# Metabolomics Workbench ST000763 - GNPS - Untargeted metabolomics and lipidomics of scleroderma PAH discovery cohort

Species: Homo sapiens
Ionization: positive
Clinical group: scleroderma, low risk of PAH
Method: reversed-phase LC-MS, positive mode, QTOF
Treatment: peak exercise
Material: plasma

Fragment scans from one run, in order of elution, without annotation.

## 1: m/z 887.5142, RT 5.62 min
- (887.5117) 999
- (846.4456) 810
- (800.5851) 790
- (802.5317) 645
- (756.5570) 298
- (103.0881) 207
- (104.0717) 195
- (102.1291) 141
- (743.4558) 119
- (184.0751) 102

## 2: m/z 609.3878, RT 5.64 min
- (609.3810) 999
- (59.0628) 80
- (363.1633) 44
- (607.4211) 21
- (522.3246) 20
- (592.3717) 14
- (592.5297) 14
- (307.1185) 10
- (88.1117) 8
- (522.3472) 7

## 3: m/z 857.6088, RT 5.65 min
- (756.5543) 999
- (184.0730) 108

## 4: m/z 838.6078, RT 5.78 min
- (780.5531) 999
- (838.6050) 240
- (184.0735) 113

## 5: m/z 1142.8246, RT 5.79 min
- (703.5753) 999
- (1142.8270) 894
- (725.5546) 688
- (802.5395) 316
- (780.5526) 252
- (778.5296) 102
- (184.0759) 99
- (726.5537) 82
- (666.4898) 68
- (704.5700) 57

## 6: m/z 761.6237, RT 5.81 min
- (703.5752) 999
- (761.6141) 289
- (184.0735) 242

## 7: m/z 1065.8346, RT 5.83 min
- (703.5684) 999
- (1065.8285) 899
- (725.5608) 776
- (782.5630) 774
- (184.0754) 176
- (725.5853) 131
- (783.5831) 120
- (666.4957) 114
- (804.5403) 113
- (894.6172) 107

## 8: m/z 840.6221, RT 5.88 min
- (782.5695) 999
- (840.6114) 368
- (184.0739) 115

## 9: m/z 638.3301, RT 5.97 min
- (621.3110) 999
- (638.3322) 325
- (509.1856) 194
- (565.2475) 150
- (453.1222) 43
- (335.1765) 43
- (279.1169) 31

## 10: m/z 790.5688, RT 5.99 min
- (732.5533) 999
- (369.3516) 236
- (184.0734) 182
- (404.3899) 85

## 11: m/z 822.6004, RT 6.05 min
- (822.5977) 999
- (184.0735) 152
- (764.5554) 150
- (806.5679) 20
- (819.9739) 6

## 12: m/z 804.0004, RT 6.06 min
- (783.5735) 999
- (782.5691) 684
- (184.0739) 621
- (784.5764) 562
- (745.4808) 102
- (621.4827) 87
- (185.0777) 84
- (758.5652) 32

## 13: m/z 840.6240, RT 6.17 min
- (782.5688) 999
- (184.0732) 137

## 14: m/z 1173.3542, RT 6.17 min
- (782.5666) 999
- (1173.3462) 987
- (780.5529) 928
- (758.5624) 763
- (830.5685) 467
- (804.5504) 444
- (805.5539) 385
- (759.5723) 297
- (781.5450) 256
- (806.5669) 255

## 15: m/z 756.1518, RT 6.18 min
- (184.0722) 999
- (575.4984) 91
- (185.0756) 66
- (753.5920) 39

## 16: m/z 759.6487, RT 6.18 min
- (184.0724) 999
- (185.0744) 408
- (757.1502) 200
- (124.9998) 115
- (184.8573) 63
- (184.9612) 54
- (86.0975) 50
- (497.3430) 49
- (496.3390) 39

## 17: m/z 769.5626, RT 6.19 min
- (758.5682) 999
- (184.0736) 265
- (721.4753) 194
- (597.4843) 111
- (759.5740) 107
- (575.5020) 40
- (760.5673) 35
- (761.5792) 33

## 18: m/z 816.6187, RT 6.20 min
- (758.5698) 999
- (816.6127) 291
- (184.0731) 143
- (808.5855) 31

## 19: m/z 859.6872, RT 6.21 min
- (758.5701) 999
- (184.0733) 281
- (759.5750) 53

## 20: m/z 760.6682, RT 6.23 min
- (184.0734) 999
- (185.0765) 532
- (186.0781) 262
- (758.1520) 84
- (125.0001) 46

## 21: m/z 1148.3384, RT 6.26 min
- (758.5667) 999
- (808.5912) 984
- (780.5485) 874
- (784.5761) 757
- (1148.3489) 595
- (746.5771) 492
- (758.5903) 431
- (759.5731) 366
- (785.5937) 252
- (807.5782) 243

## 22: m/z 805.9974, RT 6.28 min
- (785.5840) 999
- (184.0733) 716
- (784.5828) 659
- (747.4902) 491
- (786.5924) 417
- (623.4978) 382
- (601.5208) 73
- (185.0775) 44

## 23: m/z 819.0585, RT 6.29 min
- (184.0735) 999
- (784.5833) 670
- (785.5914) 655
- (806.5717) 495
- (807.5682) 489
- (786.5881) 407
- (819.0528) 381
- (760.5668) 211
- (808.5646) 110
- (185.0769) 92

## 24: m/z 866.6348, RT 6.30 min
- (808.5858) 999
- (866.6308) 419
- (184.0739) 112

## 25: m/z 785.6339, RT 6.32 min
- (184.0726) 999
- (185.0750) 469
- (783.0819) 204
- (125.0001) 83
- (86.0975) 36

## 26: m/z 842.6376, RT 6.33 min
- (784.5858) 999
- (842.6316) 307
- (184.0740) 117

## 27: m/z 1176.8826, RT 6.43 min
- (784.5841) 999
- (767.5735) 992
- (766.5754) 622
- (768.5868) 469
- (785.5809) 454
- (753.5897) 377
- (808.5863) 352
- (786.5872) 303
- (809.5875) 300
- (731.6024) 281

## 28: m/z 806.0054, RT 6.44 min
- (784.5811) 999
- (184.0732) 961
- (785.5875) 575
- (747.4891) 493
- (623.4980) 347
- (786.5898) 249
- (718.5767) 87
- (786.6213) 59
- (185.0775) 56
- (146.9804) 49

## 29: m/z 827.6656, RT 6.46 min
- (827.6570) 999
- (769.5928) 208
- (184.0734) 192
- (463.3312) 76
- (809.6564) 31
- (768.5948) 15
- (744.5837) 12
- (185.0784) 11
- (768.5704) 8
- (445.3209) 8

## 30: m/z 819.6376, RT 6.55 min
- (761.5881) 999
- (184.0731) 509
- (760.5814) 98
- (185.0759) 75

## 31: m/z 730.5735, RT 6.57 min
- (730.5692) 999
- (184.0742) 165
- (589.5223) 141

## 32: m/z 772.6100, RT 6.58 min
- (184.0735) 999
- (761.5880) 711
- (760.5837) 509
- (762.5921) 408
- (724.5021) 96
- (600.5064) 74
- (185.0775) 67
- (723.4969) 59
- (599.5013) 57
- (725.5059) 40

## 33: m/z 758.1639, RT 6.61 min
- (184.0739) 999
- (185.0766) 107
- (740.6077) 33

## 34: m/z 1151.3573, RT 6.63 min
- (782.5643) 999
- (760.5825) 844
- (1151.3578) 335
- (723.5003) 80
- (783.5678) 80
- (184.0754) 74
- (761.5900) 67

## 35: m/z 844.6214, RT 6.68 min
- (786.6016) 999
- (844.6289) 774
- (184.0734) 206
- (835.6044) 193
- (836.6079) 192
- (834.6016) 89
- (837.6135) 80
- (761.5894) 39

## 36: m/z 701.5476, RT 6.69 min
- (338.2783) 999
- (337.2750) 907
- (560.5125) 506
- (364.2611) 491
- (365.2659) 423
- (461.2884) 74
- (683.5202) 59
- (538.4902) 42
- (279.2702) 39
- (559.5109) 38

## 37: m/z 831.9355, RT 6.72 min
- (810.5991) 999
- (811.6055) 890
- (184.0740) 618
- (812.6102) 298
- (786.6090) 238
- (773.5051) 117
- (772.5632) 84
- (786.6329) 68
- (185.0785) 52
- (648.5741) 41

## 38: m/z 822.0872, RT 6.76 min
- (810.6034) 999
- (811.6020) 897
- (184.0731) 764
- (822.0921) 238
- (773.5086) 155
- (774.5099) 147
- (649.5235) 142
- (650.5117) 66
- (185.0761) 66
- (813.6119) 36

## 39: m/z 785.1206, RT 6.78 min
- (184.0733) 999
- (185.0759) 136
- (761.5833) 102
- (760.6127) 55
- (783.5750) 48
- (782.5524) 48
- (782.5812) 36
- (124.9991) 35
- (186.0786) 31

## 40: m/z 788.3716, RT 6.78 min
- (184.0735) 999
- (185.0768) 466
- (186.0783) 202
- (786.0864) 84
- (125.0004) 57

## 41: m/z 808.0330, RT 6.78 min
- (787.6049) 999
- (786.6013) 696
- (184.0736) 463
- (788.6088) 463
- (749.5147) 92
- (625.5180) 63
- (185.0773) 56

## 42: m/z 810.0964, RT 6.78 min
- (184.0734) 999
- (808.0119) 39
- (125.0001) 39
- (808.5822) 32

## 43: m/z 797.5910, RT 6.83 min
- (184.0736) 999
- (786.6012) 906
- (185.0767) 141
- (749.5114) 122
- (787.6022) 102
- (625.5189) 93
- (795.0769) 30

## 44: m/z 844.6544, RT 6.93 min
- (786.6001) 999
- (184.0738) 161
- (785.5412) 33

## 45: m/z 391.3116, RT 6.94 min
- (149.0238) 999
- (167.0346) 129
- (279.1600) 82
- (71.0883) 32

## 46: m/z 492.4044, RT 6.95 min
- (102.1288) 999
- (492.4012) 729
- (475.2925) 553
- (363.1752) 203
- (419.2418) 180
- (251.0490) 134
- (307.1128) 120
- (149.0254) 63
- (411.0821) 46
- (397.0840) 46

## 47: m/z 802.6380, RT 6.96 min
- (184.0739) 999
- (744.5898) 900
- (185.0775) 182
- (792.5854) 102
- (770.6017) 80
- (219.1748) 76
- (774.6003) 76
- (661.5507) 75
- (186.0773) 73
- (768.5880) 59

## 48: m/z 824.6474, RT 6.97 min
- (184.0736) 999
- (813.6155) 696
- (812.6095) 479
- (814.6216) 351
- (776.5264) 78
- (652.5306) 64
- (185.0775) 53
- (651.5336) 46
- (775.5201) 46

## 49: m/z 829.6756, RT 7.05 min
- (829.6741) 999
- (771.6094) 420
- (184.0731) 198
- (463.3363) 17
- (185.0792) 16
- (770.6191) 16
- (770.5955) 15
- (769.6061) 14

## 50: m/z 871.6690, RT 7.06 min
- (813.6171) 999
- (184.0730) 207
- (770.6054) 141
- (812.6245) 48

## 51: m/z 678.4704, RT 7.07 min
- (661.4381) 999
- (605.3762) 118
- (678.4688) 110
- (537.5213) 69
- (549.3152) 64

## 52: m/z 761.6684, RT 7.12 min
- (184.0736) 999
- (185.0768) 329
- (186.0780) 129
- (743.6340) 58

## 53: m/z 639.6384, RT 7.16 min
- (639.6404) 999
- (88.1131) 313
- (622.3115) 248
- (534.5226) 166
- (552.5469) 59
- (264.2659) 38
- (510.2014) 37
- (552.5259) 37
- (622.3989) 16
- (637.5998) 13

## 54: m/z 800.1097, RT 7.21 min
- (788.6137) 999
- (789.6202) 848
- (184.0736) 505
- (800.1093) 406
- (751.5304) 60
- (790.6270) 57
- (752.5185) 56
- (752.5409) 51
- (627.5245) 48
- (185.0733) 47

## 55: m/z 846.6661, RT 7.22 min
- (788.6152) 999
- (184.0734) 155

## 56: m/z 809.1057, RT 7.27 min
- (749.5624) 999
- (625.5734) 679
- (750.5724) 543
- (184.0742) 472
- (783.6316) 345
- (784.5889) 295
- (748.5610) 278
- (626.5786) 231
- (784.6404) 225
- (624.5723) 213

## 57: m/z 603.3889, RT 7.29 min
- (88.1147) 999
- (550.6286) 432
- (585.5734) 231
- (89.1166) 167
- (279.1080) 114
- (586.3626) 99
- (550.6003) 32

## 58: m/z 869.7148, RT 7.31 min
- (811.6681) 999
- (869.7172) 234
- (184.0734) 113
- (810.5591) 46
- (782.5931) 33
- (782.5559) 32

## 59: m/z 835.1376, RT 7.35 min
- (835.1490) 999
- (651.5854) 940
- (184.0734) 704
- (775.5732) 584
- (776.5881) 508
- (821.6514) 457
- (775.5966) 443
- (776.6365) 284
- (650.6044) 271
- (822.6442) 229

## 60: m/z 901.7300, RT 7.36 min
- (814.6313) 999
- (901.7286) 112
- (184.0728) 85
- (800.6677) 55

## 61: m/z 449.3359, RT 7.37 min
- (449.3389) 999
- (59.0636) 611
- (419.3097) 212
- (419.8096) 37
- (162.9496) 24
- (410.3059) 19

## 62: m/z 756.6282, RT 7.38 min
- (738.6232) 999
- (756.6249) 910
- (576.5726) 452
- (236.2376) 188
- (558.5621) 108
- (615.5670) 69
- (594.5787) 58
- (364.2972) 52
- (363.2906) 36
- (560.5766) 33

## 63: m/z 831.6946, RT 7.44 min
- (831.6864) 999
- (773.6428) 198
- (184.0734) 154
- (813.6852) 9
- (771.6088) 8
- (185.0759) 7
- (772.6232) 6

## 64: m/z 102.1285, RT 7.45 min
- (102.1291) 999
- (60.0478) 414
- (60.0842) 373
- (58.0686) 38
- (74.0984) 17
- (57.0728) 13

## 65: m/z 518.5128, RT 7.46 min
- (518.5148) 999
- (151.0963) 390
- (501.4093) 62
- (89.0619) 56
- (319.2751) 37
- (133.0865) 32
- (319.2829) 31
- (435.2391) 29
- (88.1085) 26
- (501.4770) 26

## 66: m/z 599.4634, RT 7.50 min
- (599.4600) 999
- (59.0632) 174
- (487.3438) 41
- (487.3344) 14
- (564.5195) 12
- (375.1949) 10
- (209.1106) 10
- (161.1373) 8
- (209.1274) 7
- (413.2609) 7

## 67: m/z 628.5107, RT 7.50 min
- (628.5122) 999
- (88.1133) 304
- (593.5115) 67
- (262.2545) 31
- (264.2739) 23
- (411.3465) 22
- (238.1586) 21
- (313.2638) 20
- (313.2840) 20
- (238.1157) 19

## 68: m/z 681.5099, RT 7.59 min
- (664.4569) 999
- (608.3940) 277
- (552.3313) 169
- (496.2690) 114
- (495.2661) 59
- (551.3278) 43
- (607.3896) 32

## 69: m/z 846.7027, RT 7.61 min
- (788.6700) 999
- (184.0732) 133
- (787.6675) 65

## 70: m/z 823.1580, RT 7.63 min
- (809.6475) 999
- (810.6543) 794
- (823.1629) 555
- (777.5742) 208
- (776.5815) 188
- (184.0744) 187
- (626.5879) 164
- (750.5705) 133
- (653.6002) 126
- (751.5851) 102

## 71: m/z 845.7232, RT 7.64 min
- (787.6684) 999
- (845.7161) 240
- (184.0736) 162

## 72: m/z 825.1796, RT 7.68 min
- (184.0740) 999
- (813.6849) 192
- (814.6887) 187
- (766.5536) 87
- (185.0771) 75
- (776.5969) 49
- (777.6034) 37

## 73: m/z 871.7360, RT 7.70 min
- (813.6857) 999
- (871.7344) 234
- (184.0735) 137
- (811.6592) 31

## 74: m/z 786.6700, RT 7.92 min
- (768.6578) 999
- (184.0725) 922
- (606.6025) 271
- (310.2803) 191
- (605.6058) 129
- (309.2796) 124
- (751.6207) 114
- (311.2847) 85
- (237.2385) 74
- (588.5933) 68

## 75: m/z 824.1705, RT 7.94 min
- (764.5926) 999
- (765.5933) 833
- (640.5982) 672
- (641.6048) 362
- (824.1662) 316

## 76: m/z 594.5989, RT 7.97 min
- (576.5721) 999
- (236.2371) 299
- (264.2680) 143
- (558.5624) 89
- (254.2485) 45

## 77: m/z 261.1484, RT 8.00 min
- (98.9750) 999
- (160.0349) 496
- (159.9986) 426
- (159.0322) 359
- (140.0016) 359
- (99.9775) 350
- (201.0658) 331
- (200.0581) 275
- (141.0062) 261
- (88.1144) 146

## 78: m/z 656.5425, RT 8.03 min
- (656.5383) 999
- (88.1138) 231
- (591.3704) 125
- (309.0451) 84
- (621.4114) 36
- (639.4167) 29
- (549.2820) 25
- (369.3469) 24
- (579.3530) 16
- (579.3282) 15

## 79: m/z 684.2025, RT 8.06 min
- (684.2029) 999
- (429.0870) 221
- (341.0186) 132
- (355.0701) 87
- (221.0850) 45
- (281.0536) 29
- (207.0325) 23
- (400.9890) 20
- (266.9984) 19
- (295.1005) 17

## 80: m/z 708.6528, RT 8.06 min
- (88.1129) 999
- (603.6070) 192
- (667.2316) 189
- (603.5745) 136
- (663.4294) 111
- (621.6064) 91
- (593.5424) 84
- (551.3240) 71
- (262.2570) 66
- (369.3547) 58

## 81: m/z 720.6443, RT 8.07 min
- (720.6508) 999
- (579.5345) 428
- (603.5854) 417
- (100.1131) 170
- (621.6079) 89
- (685.6876) 83
- (629.5998) 65
- (602.5878) 65
- (262.2534) 60
- (263.2563) 53

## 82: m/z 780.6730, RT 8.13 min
- (780.6721) 999
- (264.2677) 101
- (600.6030) 58
- (721.4897) 38
- (184.0725) 33
- (745.6276) 27
- (618.6042) 24
- (602.6157) 21
- (250.2529) 20
- (575.5092) 17

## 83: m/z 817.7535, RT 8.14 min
- (184.0735) 999
- (185.0767) 458
- (186.0781) 174
- (799.6965) 125
- (815.0956) 49
- (125.0000) 30

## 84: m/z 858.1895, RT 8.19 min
- (837.6838) 999
- (815.6978) 470
- (858.1825) 444
- (838.6815) 239
- (184.0737) 194
- (778.6060) 161
- (839.6938) 100
- (779.6149) 93
- (654.6203) 83
- (385.2768) 73

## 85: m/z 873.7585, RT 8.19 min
- (815.6991) 999
- (184.0735) 150
- (786.5937) 43

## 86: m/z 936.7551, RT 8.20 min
- (878.6989) 999
- (936.7447) 286
- (184.0739) 62
- (851.6846) 60

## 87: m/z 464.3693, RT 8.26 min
- (464.3743) 999
- (74.0984) 730
- (434.3342) 217
- (88.1137) 80
- (447.1205) 51
- (434.8396) 41
- (162.9469) 38
- (431.0778) 37
- (425.3290) 33
- (278.2827) 25

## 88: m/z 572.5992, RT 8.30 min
- (88.1136) 999
- (572.5944) 887
- (537.5179) 228
- (182.1307) 169
- (355.2937) 135
- (537.5519) 124
- (411.3438) 109
- (369.3369) 103
- (182.1917) 97
- (313.2764) 95

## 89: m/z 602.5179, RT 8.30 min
- (602.5200) 999
- (585.4614) 356
- (88.1128) 283
- (171.1186) 25
- (283.2713) 16
- (170.1202) 12

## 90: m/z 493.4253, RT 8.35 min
- (102.1282) 999
- (103.1311) 243
- (60.0854) 36

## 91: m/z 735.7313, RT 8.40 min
- (735.7343) 999
- (88.1139) 243
- (630.6171) 165
- (648.6283) 75
- (264.2694) 29
- (612.6108) 10

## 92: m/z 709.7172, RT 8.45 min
- (709.7178) 999
- (88.1132) 275
- (604.6022) 144
- (622.6129) 65
- (264.2685) 16
- (586.5954) 13
- (236.2372) 9

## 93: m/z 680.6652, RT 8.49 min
- (680.6660) 999
- (663.4567) 271
- (59.0623) 88
- (607.3898) 73
- (495.2690) 58
- (551.3268) 52
- (383.3169) 43
- (575.5074) 39
- (407.3191) 36
- (604.6040) 27

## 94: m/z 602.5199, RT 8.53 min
- (602.5209) 999
- (88.1131) 420
- (585.5440) 18

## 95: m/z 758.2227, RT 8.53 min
- (758.2207) 999
- (281.0516) 149
- (503.1062) 129
- (429.0879) 89
- (341.0181) 68
- (355.0703) 47
- (415.0374) 46
- (221.0849) 29
- (184.0730) 20
- (147.0661) 14

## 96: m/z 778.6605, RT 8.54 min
- (778.6564) 999
- (743.6207) 774
- (473.3307) 208
- (221.0490) 146
- (761.6284) 99
- (725.6107) 57
- (461.2892) 47
- (760.6544) 39
- (489.3277) 31
- (237.0416) 30

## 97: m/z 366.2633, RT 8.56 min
- (279.0930) 999
- (88.1131) 550
- (201.0448) 132
- (349.2975) 57
- (223.1082) 42
- (349.2602) 42
- (279.1835) 41
- (324.2063) 41

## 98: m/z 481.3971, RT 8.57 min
- (481.3951) 999
- (88.1133) 480
- (89.1166) 226
- (413.2713) 161
- (413.2594) 97
- (90.1233) 87

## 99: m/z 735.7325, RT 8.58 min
- (735.7335) 999
- (88.1138) 217
- (630.6238) 136
- (648.6319) 62
- (618.6146) 33
- (262.2542) 21
- (282.2778) 13
- (636.6299) 13

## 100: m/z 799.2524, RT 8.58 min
- (392.2863) 999
- (799.2435) 913
- (391.2831) 730
- (391.3007) 188
- (149.0244) 186
- (636.6005) 165
- (279.1545) 162
- (695.5876) 91
- (184.0698) 88
- (150.0277) 81
